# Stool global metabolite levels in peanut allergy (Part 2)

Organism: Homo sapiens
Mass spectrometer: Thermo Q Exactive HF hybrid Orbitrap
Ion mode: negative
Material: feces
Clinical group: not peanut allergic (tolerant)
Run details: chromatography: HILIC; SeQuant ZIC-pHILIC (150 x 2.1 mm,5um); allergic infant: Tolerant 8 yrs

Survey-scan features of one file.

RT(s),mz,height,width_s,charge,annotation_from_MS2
631,93.0335,3.7e5,69,-,
632,159.0658,3.8e5,16,1,
632,209.0663,3.4e5,24,-,
633,84.0080,7.3e5,120,-,
643,165.0398,2.4e7,18,1,
643,203.1034,3.6e6,15,1,
643,145.0499,7.6e5,15,1,
645,188.0560,1.0e6,15,1,
645,345.1037,4.1e5,13,1,
646,163.0556,3.9e6,15,2,
646,353.0895,4.6e5,12,1,
648,327.1200,7.9e6,17,1,C14H19N2O7-
648,176.0560,5.1e5,52,1,
649,143.0343,7.1e5,9,-,
651,233.0302,1.2e7,14,1,
651,112.9870,2.8e6,12,1,
651,101.0233,2.0e6,40,1,
651,329.1030,5.4e5,19,1,
651,507.1831,3.8e5,14,1,
651,87.0440,3.4e5,8,-,
652,258.0619,1.7e6,14,1,
652,200.0560,7.7e5,14,1,
652,254.0669,3.6e5,17,-,
654,118.0499,2.0e7,15,1,
654,298.1145,5.1e6,12,1,
654,202.0717,7.7e5,15,1,
654,153.0187,6.2e5,15,1,
655,217.1188,3.7e5,18,1,
657,173.0450,3.6e5,32,-,
658,154.0614,1.1e7,19,1,
658,243.0508,9.9e5,19,1,
658,87.0441,7.2e5,16,-,
658,334.1256,5.2e5,27,-,
658,383.1000,4.6e5,24,-,
660,191.0557,5.8e6,18,1,
660,131.0341,1.1e6,22,1,
660,371.1194,8.0e5,18,-,
660,195.0995,3.9e5,9,1,
662,195.0505,4.2e7,23,1,
662,163.0729,6.5e5,14,-,
